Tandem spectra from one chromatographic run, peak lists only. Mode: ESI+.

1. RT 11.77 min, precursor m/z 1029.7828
1029.7937|100 1027.7983|6 944.1560|6 641.0267|5 603.2717|5 601.2788|7 592.0644|6 488.9469|5 454.8608|5 441.2150|6 427.1569|5 411.2238|5 375.0389|5 335.0606|5 333.9476|6 321.1417|6 312.3000|21 311.2986|15 309.2769|5 284.2705|16 283.2588|23 226.9552|11 221.1260|6 215.0999|5 205.0076|5 181.0771|5 176.0624|14 175.0054|5

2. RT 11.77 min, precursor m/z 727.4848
727.4866|100 725.6782|6 725.4999|5 686.4419|21 685.4377|69 663.5535|51 663.5119|13 483.3258|6 441.1617|6 396.0424|5 365.2080|6 363.2845|6 347.1339|5 312.9922|5 309.2867|5 307.1496|5 295.1215|5 254.1173|5 237.1098|5 195.0077|7 184.9841|5 178.9747|7 177.0915|5 175.1010|5 159.0428|6 143.0432|5 137.0583|5 111.0770|7

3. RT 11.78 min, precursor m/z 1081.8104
1081.8154|100 809.9258|5 510.0937|5 455.1367|4 377.0003|6 370.9886|6 361.1198|4 338.3171|9 337.3043|16 311.2906|5 311.2503|4 310.2740|12 309.2766|32 283.2348|4 277.0352|6 267.2654|5 236.0205|5 221.1174|5 187.9561|5 158.9606|4

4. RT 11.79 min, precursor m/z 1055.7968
1055.7943|100 1054.0590|1 1052.9583|1 986.7402|1 904.0475|1 745.8920|1 621.4429|1 523.0934|1 441.3496|1 440.0809|1 439.1307|1 393.1892|1 368.9153|1 356.3201|1 353.3041|2 312.2944|4 311.2944|14 310.2769|5 309.2802|11 309.1938|1 286.0612|1 283.2644|1 279.1306|1 249.1074|1 211.0757|1 205.1086|1 191.0305|1 162.0465|1

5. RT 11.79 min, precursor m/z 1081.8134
1081.8121|100 943.3583|2 742.9542|3 606.0354|2 497.0994|3 473.2117|2 435.1894|2 405.1838|3 368.9964|3 367.9322|3 351.0043|3 338.3067|6 337.3133|11 328.1242|2 320.9636|2 311.2901|5 310.2801|11 309.2801|7 299.9831|2 252.0887|2 251.0701|3 207.0143|2 200.9897|2 161.0206|3 158.0229|3 147.1183|3

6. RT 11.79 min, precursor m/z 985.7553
985.7593|100 918.5744|3 677.4236|3 639.0210|3 587.5538|3 549.2469|2 548.2296|2 524.9916|3 518.9742|2 473.0264|3 404.3144|3 385.2740|3 332.9682|2 327.2987|3 315.1884|3 312.2877|4 311.2937|18 311.2570|2 284.2677|7 283.2625|16 282.2750|2 281.0810|2 267.2672|2 217.1659|3 197.0779|3 189.0149|2 179.0715|2 158.9609|4

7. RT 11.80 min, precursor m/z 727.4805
727.4883|100 724.5712|5 686.4355|10 685.4340|37 663.5484|31 491.2344|5 454.9490|4 395.1690|5 391.1698|8 381.1975|5 381.0137|4 354.9264|5 329.9752|4 281.1357|6 279.1864|5 265.9613|6 263.1333|5 257.1283|5 253.1056|5 251.1372|5 250.9633|5 247.1311|4 231.0675|5 226.9533|8 216.0305|4 213.0197|5 185.0206|5 166.0941|4

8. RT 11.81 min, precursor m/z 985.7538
985.7534|100 982.7916|2 981.7956|1 918.6693|1 819.0890|1 738.9694|1 655.0180|1 561.0912|1 477.2447|1 423.1908|2 361.8708|1 353.0495|1 313.2834|1 312.2978|7 312.2508|1 311.2930|5 311.2500|1 284.2666|6 283.2597|9 283.1994|1 283.1149|1 258.0072|1 237.1105|1 235.0063|1 226.9532|2 203.0696|1 115.0770|1

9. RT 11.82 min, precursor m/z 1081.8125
1081.8087|100 1080.2496|3 1077.7478|3 973.1528|3 727.4609|3 537.9627|2 484.1023|2 456.9382|2 407.1755|3 389.1662|2 369.2034|2 367.1939|2 339.3072|4 338.3128|5 337.3101|11 310.2763|6 309.9485|2 309.2758|15 226.9343|3 219.2180|3 165.0882|2 153.1306|2

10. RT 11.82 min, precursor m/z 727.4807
727.4792|100 725.3917|3 688.4475|4 687.3891|5 686.4650|9 686.4370|10 685.4378|17 685.3443|6 664.5675|3 663.5538|7 459.2436|3 445.2148|3 439.2712|3 395.1669|3 351.0178|3 339.3293|3 334.0412|3 293.0568|3 281.2299|3 281.0154|3 222.9749|3 205.0424|3 196.9298|3 193.0820|2 179.0707|2 165.0859|4 135.0782|3 132.9923|3

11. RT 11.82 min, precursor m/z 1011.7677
1011.7693|100 1009.7115|5 1007.8162|3 726.9729|3 574.1904|2 532.9495|2 519.2426|2 345.1731|2 338.3087|8 337.3076|10 336.1995|2 312.2950|6 311.2914|11 310.2943|3 310.2601|3 309.2821|5 296.2554|2 291.1225|3 284.2693|5 283.2587|9 274.0352|2 235.0199|2 212.0491|2 181.1583|2 148.9575|2 132.9903|2 123.0447|4 99.0412|2

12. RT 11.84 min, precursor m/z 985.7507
985.7531|100 983.7159|1 925.7130|1 872.5795|1 871.4520|1 781.0875|1 645.0851|1 602.3828|1 483.2449|1 443.2654|1 390.9610|1 366.0214|1 355.2576|1 342.9458|1 312.2956|6 311.2933|5 286.2780|1 285.9972|1 284.2642|4 283.2639|10 283.2169|1 277.1520|2 252.8778|2 221.1119|1 219.0563|1 216.9211|1 158.9625|1 123.0416|1

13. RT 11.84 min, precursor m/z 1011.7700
1011.7698|100 1009.7536|1 1008.8273|1 1008.7092|1 497.1529|1 481.2094|1 445.3411|1 441.2187|1 376.9420|1 338.3012|3 337.3007|2 329.1035|1 314.0637|1 313.3040|1 312.2955|4 311.2923|7 310.2865|5 309.2769|6 302.1686|1 284.2601|3 283.2615|5 283.1107|1 281.0500|1 242.0391|1 237.1061|1 226.9500|1 197.0816|2 133.0910|1

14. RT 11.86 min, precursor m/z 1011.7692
1011.7673|100 1009.7690|1 1008.8295|1 1008.7009|1 1007.8146|1 338.3111|1 337.3120|2 313.3033|1 312.2960|3 311.2922|8 310.2797|3 309.2795|5 284.2707|1 283.2621|2 226.9495|1 132.9902|1 101.0727|1

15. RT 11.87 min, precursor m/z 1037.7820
1037.7762|100 1035.8445|2 1034.8494|2 606.1955|2 493.0096|2 476.9700|2 461.2073|2 442.1464|1 415.2770|1 338.3181|6 337.3086|8 312.2703|2 310.2786|3 309.2813|8 306.2001|2 291.1780|1 268.1440|2 176.0318|2

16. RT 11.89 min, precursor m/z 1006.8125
563.9298|1 498.8640|1 493.9727|1 353.3023|6 337.3078|4 335.2989|2 334.2812|1 327.9916|1 313.3082|4 313.0404|1 312.3446|1 312.2959|12 311.7188|2 311.2935|97 310.2798|15 309.2776|100 309.2407|5 284.2667|2 283.2660|7 265.2523|3 253.1374|2 226.9487|2 223.0400|1 219.0660|2 172.1005|1 158.9707|2 121.1026|1 95.0887|2

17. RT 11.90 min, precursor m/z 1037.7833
1037.7810|100 1036.1691|1 1035.8237|1 1033.8179|1 969.7241|1 968.7369|1 967.7673|1 727.4960|1 381.2947|1 355.0927|1 339.3216|1 338.3108|5 337.3079|11 337.2724|1 311.2863|1 310.2805|6 310.1285|1 309.2813|8 287.8258|1 273.2550|1 252.9680|1 229.0643|1 226.9542|1 224.1755|1 216.0269|1 191.0029|1 180.1410|1 177.1086|1

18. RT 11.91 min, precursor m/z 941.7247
941.7262|100 939.6986|1 938.7993|1 937.7657|1 810.2972|1 708.4818|1 663.1949|1 587.5354|1 480.9973|1 401.3192|1 383.1922|1 349.2207|1 348.2293|1 347.0442|1 345.1113|1 312.2917|3 311.2965|4 286.9909|1 285.2673|1 284.2598|3 283.2644|11 283.2076|1 202.9324|1 198.0867|1 184.9751|1 140.0705|1 124.0448|1

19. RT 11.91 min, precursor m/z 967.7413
967.7401|100 965.7072|2 964.8344|2 964.7459|2 648.1559|2 592.9813|2 473.2870|2 463.9517|2 428.1218|2 373.2247|2 351.1589|3 349.1947|3 338.3134|5 337.3159|3 337.2964|3 335.1876|2 312.2852|4 311.3005|7 311.2817|5 310.2782|2 309.2817|3 283.2595|9 234.9469|2 175.0426|2 171.1380|4 159.9717|2 123.0392|2 111.0809|2

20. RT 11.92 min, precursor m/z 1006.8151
1006.8172|7 941.7377|5 941.6942|4 443.3799|6 397.2497|4 356.3136|3 355.3225|5 353.3046|3 351.0464|3 345.0433|3 340.1531|3 337.3222|5 313.2986|4 312.2991|19 312.2652|6 311.3609|3 311.2953|84 310.2807|17 309.2780|100 284.2728|3 283.2583|7 273.2660|3 267.2689|4 243.1947|3 200.0052|3 176.0696|3 133.0862|5 132.9843|3

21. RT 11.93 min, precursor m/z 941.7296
941.7269|100 939.7256|1 938.8067|1 313.3020|1 312.3011|3 311.2908|5 285.2707|1 284.2656|5 283.2606|3 283.1177|1 203.0410|1

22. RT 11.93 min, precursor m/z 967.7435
967.7432|100 965.7039|2 964.7846|2 964.7181|1 929.7178|1 587.0986|1 391.2450|1 372.9339|1 366.1168|1 338.3096|2 337.3058|2 337.1718|1 312.2975|3 311.2904|4 310.2804|2 309.2744|3 309.2269|1 295.0087|1 285.2739|1 284.2599|2 283.2647|5 242.1633|1 196.0129|1

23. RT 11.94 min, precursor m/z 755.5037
753.6337|5 636.4626|5 621.5369|18 620.5328|47 619.5292|100 455.2255|6 341.2160|5 325.1649|5 308.2616|5 279.1655|6 237.0882|5 211.0549|5 195.0656|5 162.0058|6 158.9642|6 156.9867|7 123.0804|6

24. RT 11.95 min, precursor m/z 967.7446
967.7420|100 965.7469|1 964.8145|1 354.3021|1 338.3129|2 337.3112|1 312.2966|3 311.2948|5 310.2816|3 309.2801|4 284.2668|1 283.2674|2

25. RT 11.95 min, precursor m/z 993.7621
993.7589|100 990.8081|1 989.6945|1 684.4486|2 620.5471|1 338.3150|3 337.3066|10 335.2113|1 312.2948|2 311.2820|2 310.2821|3 309.2807|9 195.1004|2

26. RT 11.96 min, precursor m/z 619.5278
619.5192|100 617.4591|24 558.0140|30 540.0039|72 501.3946|16 477.9907|22 475.9875|17 455.9867|34 413.9665|36 393.9743|26 391.2443|21 352.9463|19 331.9533|25 277.1745|22 269.9418|21 263.1606|18 247.1676|20 208.9758|18 144.9891|19

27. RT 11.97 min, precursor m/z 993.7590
993.7607|100 991.8271|1 990.7951|1 989.8089|1 926.7131|1 925.7141|1 917.0198|1 379.9931|1 339.3017|1 338.3120|5 338.2227|1 337.3073|5 337.2563|1 335.2854|1 331.0384|1 329.1265|1 327.0974|1 319.2873|1 312.2859|1 311.2875|2 310.2832|4 309.2779|7 309.2115|1 299.1373|1 237.0124|1 226.9308|1 150.1359|1 149.0388|1

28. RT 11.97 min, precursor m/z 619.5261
619.5305|100 616.6029|9 558.0219|16 540.0100|18 539.9662|17 493.9951|10 477.9933|13 448.2029|15 415.9762|16 413.9723|10 393.9651|31 351.9503|18 291.9331|13 290.0072|10 279.1136|14 271.9237|11 247.1656|10 223.0916|16 205.1176|11

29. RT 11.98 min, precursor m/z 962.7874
962.7966|10 959.6929|1 928.7396|1 444.3731|1 425.1569|1 415.3411|1 409.1548|1 357.0689|1 338.3079|3 337.3052|5 336.2935|1 335.2951|2 327.2990|1 313.3072|3 312.2968|20 311.2934|100 311.2169|1 310.2835|23 309.2772|91 309.2103|2 307.2590|1 301.0692|1 291.2623|1 284.2705|2 283.2592|10 221.1493|1 151.1106|1 133.0829|3

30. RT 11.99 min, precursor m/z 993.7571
993.7566|100 991.8156|1 990.8301|1 926.7096|1 925.7144|1 381.3236|1 339.3160|1 338.3144|6 337.3071|7 311.2866|1 311.2644|1 310.2830|4 309.2778|7 283.2472|1 226.9532|1 105.0743|1

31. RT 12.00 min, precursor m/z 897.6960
897.6982|100 895.6922|1 895.6143|1 761.3599|1 517.2800|1 481.2381|1 467.2149|1 312.2962|4 311.2901|3 304.0766|1 303.0940|2 301.0874|1 295.0169|1 285.2730|2 284.2719|3 283.2600|4 252.8782|1 229.0138|2 218.0346|1 191.1058|2 185.0751|1 185.0496|1 158.9671|1

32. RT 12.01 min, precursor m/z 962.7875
962.7930|6 443.3605|1 353.3042|2 353.2554|1 337.3030|2 335.2991|1 313.2996|2 312.2953|22 311.2935|100 311.1953|1 310.2838|17 309.2769|83 309.1680|1 306.9497|1 292.2687|1 289.1042|1 284.2610|1 283.2522|4 273.2385|1 267.2659|1 251.1214|1 226.9490|2 177.1098|1 149.1348|1 125.1344|1 123.1178|2 117.0926|1 95.0855|1

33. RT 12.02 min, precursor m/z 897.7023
897.7023|100 845.3222|1 732.8753|1 620.5263|1 619.5151|1 613.4234|1 581.2412|1 502.1554|1 401.1821|1 392.3058|1 313.3018|1 312.2947|3 311.2928|4 309.2737|1 301.0316|1 285.2645|1 284.2634|4 284.2408|2 283.2611|4 261.1539|1 252.8812|1 236.1269|1 225.0759|1 211.0873|1 190.0432|1 184.8850|1 135.0460|1 123.0513|1

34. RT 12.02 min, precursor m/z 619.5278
619.5274|100 617.3918|17 558.0208|26 553.3177|19 539.9938|41 477.9932|52 476.0011|50 455.9782|23 430.2050|20 429.1701|21 416.9628|17 416.1983|20 415.9698|21 412.2050|20 375.2493|19 371.9686|21 331.9448|22 310.9258|21 295.1457|26 291.9366|19 289.9366|26 261.1859|22 252.1211|25 245.1950|26 235.1326|17 137.0563|24

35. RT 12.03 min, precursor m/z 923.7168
923.7216|100 922.0140|3 921.7524|3 920.7292|1 669.4756|2 629.4833|2 620.5303|2 619.5389|2 591.4053|1 551.1941|1 535.2833|1 338.3162|1 337.3015|3 335.2290|1 335.1709|1 333.1998|1 329.0616|2 326.9971|2 322.9613|1 312.3009|2 312.2638|1 284.2661|3 283.2552|1 283.2155|2 168.1491|1 158.9645|6 123.0412|1 111.1168|1

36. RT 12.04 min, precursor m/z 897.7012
897.7006|100 312.2968|3 311.2966|3 284.2644|2 283.2650|3 132.9859|1

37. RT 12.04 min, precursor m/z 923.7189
923.7189|100 922.0195|1 921.7501|2 921.7081|2 921.5997|1 920.7312|1 669.4503|1 629.5110|1 619.5189|2 447.2833|1 359.1118|1 338.3261|1 337.3080|3 335.2151|1 327.8730|1 313.3015|2 312.2913|2 311.2998|3 310.2805|2 309.2793|3 284.2669|2 283.2514|3 277.2123|1 273.1122|1 258.9619|1 232.9072|1 170.0684|1 158.9645|4

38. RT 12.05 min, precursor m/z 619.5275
619.5252|71 616.5812|23 558.0215|38 553.2856|21 540.0095|100 477.9857|31 455.9841|32 415.9669|19 393.9756|20 369.9163|19 360.2734|17 331.9649|39 319.1178|17 292.9189|24 291.2195|22 267.1277|17 259.1314|20 251.0830|22 248.9137|21 226.9992|18 224.1088|18 221.0322|17 211.0929|23 191.0269|17 183.9556|18 177.1292|21 170.0334|18 121.0672|23

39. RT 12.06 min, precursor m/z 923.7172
923.7180|100 922.0279|1 921.7927|1 921.7052|1 921.5729|1 920.7628|1 669.4868|1 619.5244|1 425.2256|1 341.0195|1 337.3128|1 335.2226|1 333.2035|1 313.3008|1 312.3007|4 311.2904|4 310.2753|2 309.2758|4 284.2730|2 283.2587|2 181.1266|1 160.9700|1 158.9673|2 149.0959|1 133.9830|1

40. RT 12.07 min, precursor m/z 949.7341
949.7311|100 947.7567|1 946.7344|11 946.6721|2 945.7233|4 860.0167|1 784.9500|2 643.3685|1 635.3066|1 622.4837|1 569.2847|1 568.4073|1 413.1920|1 375.0918|1 353.2342|3 338.3188|8 337.3074|9 319.1454|2 310.2788|4 309.2809|8 309.2231|1 295.1092|2 279.2325|1 272.0441|2 251.9924|2 235.1376|1 179.0774|1 101.0722|1

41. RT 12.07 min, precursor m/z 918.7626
918.7547|7 915.7040|3 915.6568|2 914.6788|3 827.7753|2 807.5770|3 460.8549|2 367.2211|2 353.2974|4 338.3120|6 337.3091|28 331.1377|2 317.9551|2 313.2964|4 312.2985|24 311.2919|100 310.2873|15 309.2801|89 284.2624|4 284.1965|3 283.2639|43 252.8741|4 235.1212|2 228.9479|2 226.9603|3 215.1538|3 176.0672|2 115.0772|3

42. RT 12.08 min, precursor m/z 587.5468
587.5491|100 345.1154|6 335.9291|7 331.0088|5 324.1570|5 318.2240|5 307.0017|5 289.0912|7 285.3004|11 284.2860|8 282.1399|5 277.1013|5 268.8519|5 268.1395|5 221.0017|5 213.0061|5 209.0762|6 196.9817|5 196.0106|5 193.9848|4 181.1145|5 165.0582|5 155.0237|6 97.0261|5

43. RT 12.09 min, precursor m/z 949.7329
949.7329|100 947.7567|2 947.5270|1 946.7692|3 945.7365|2 727.5042|1 679.4383|1 620.5244|1 619.5250|1 591.1910|1 559.5189|1 447.2042|1 353.2314|2 339.3159|3 338.3065|7 337.3085|5 324.9886|1 311.2909|2 310.2802|5 309.2826|6 306.0803|1 297.1343|1 285.1400|1 211.0605|1 205.0409|1 179.1056|1 178.9003|1 162.9836|1

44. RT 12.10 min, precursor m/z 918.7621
918.7640|5 619.5287|1 536.9872|1 529.9062|1 502.9868|1 368.1750|2 353.3124|2 338.3312|3 337.3072|10 337.2740|1 313.2998|4 312.2983|17 311.2943|100 310.2816|26 309.2766|90 284.2660|3 283.2633|13 281.2410|1 267.9810|1 249.0661|1 230.9442|1 225.0717|1 198.9694|1 197.0880|1 165.1275|2 147.0006|1 135.1204|2 119.0881|2

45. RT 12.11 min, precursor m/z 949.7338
949.7347|100 947.7447|1 946.7292|1 945.7569|1 627.2033|1 553.0902|1 513.3074|1 493.2701|1 351.2497|1 339.3173|1 338.3137|4 337.3073|7 335.2903|1 312.2888|1 311.3030|1 310.2798|2 309.2791|7 287.0955|1 284.8026|1 283.1039|1 269.0697|1 251.1260|1 226.9546|1 216.9204|1 194.0767|1 179.0667|1 161.0018|1 145.0876|1

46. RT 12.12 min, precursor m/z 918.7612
590.3215|1 441.3656|1 430.9641|1 370.0106|1 353.3048|1 347.2144|1 342.7780|2 338.3105|1 337.3121|6 313.2988|1 312.9900|2 312.3712|2 312.2996|15 312.2342|1 311.2928|100 310.2806|18 309.2789|81 308.9546|1 284.2643|2 283.2717|5 283.0612|1 216.9732|2 216.9213|2 205.0994|1 184.8865|1 161.1345|2 140.0677|2 133.1013|1

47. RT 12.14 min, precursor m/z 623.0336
623.0325|90 621.4102|6 558.0092|16 541.0131|8 540.0064|100 478.9862|7 478.9612|5 477.9850|39 476.9914|10 475.9924|24 457.9835|9 455.9911|27 453.2083|5 415.9719|12 413.9725|21 395.9706|6 393.9680|29 391.9864|8 371.9708|6 354.9514|6 353.9473|7 351.9614|7 333.9447|5 331.9555|10 289.9433|14 288.9851|6 287.9491|7 254.9292|6

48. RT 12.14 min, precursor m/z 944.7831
942.7032|5 873.7632|3 780.4526|3 643.1891|4 565.1030|3 353.2440|4 342.7751|4 339.2878|4 338.3112|20 337.3113|100 335.2980|3 320.3001|4 311.2405|5 310.2812|21 309.2812|93 309.2403|12 265.2885|3 263.0622|3 247.8714|3 223.0952|4 206.1980|3 203.0556|3 190.9453|3 184.8916|4 183.1339|3 151.0846|3 148.0898|3 111.1141|3

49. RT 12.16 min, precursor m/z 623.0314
623.0303|100 621.4125|6 559.0159|6 558.0170|25 541.0125|17 540.0043|82 479.0029|5 477.9849|46 475.9938|19 457.9738|11 455.9900|20 415.9712|17 413.9722|19 395.9630|8 393.9651|16 391.9691|5 353.9527|7 351.9593|11 349.9662|5 333.9521|5 331.9555|11 329.9602|7 290.9295|5 289.9377|5 287.9471|5 284.8119|7 274.9330|8 245.9371|6

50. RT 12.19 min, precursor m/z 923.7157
923.7153|100 922.0043|10 650.8566|2 631.4817|2 628.9338|2 625.8610|2 619.5243|2 607.3164|2 514.9890|2 514.8182|2 446.8352|2 432.2068|2 419.7502|2 412.8546|2 388.8464|3 362.9260|2 350.9571|3 312.3023|4 311.2870|7 309.2820|4 294.9472|2 237.0788|2 226.9520|7 218.9213|4 216.9245|3 200.9507|4 198.9739|3 158.9649|3

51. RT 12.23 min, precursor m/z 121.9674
120.0817|20 107.0611|100 106.0693|59

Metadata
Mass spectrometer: maXis
Study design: Bacillus subtilis EA-CB0015 morphotype strains (ML, S, T, and the combined MLDT) were compared with the wild type. Intracellular and extracellular methanol-water extracts were profiled by LC-MS/MS to see how metabolite profiles differ between morphotypes.
Sample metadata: run type: blank
Title: Morphotypes of Bacillus subtilis EA-CB0015
Repository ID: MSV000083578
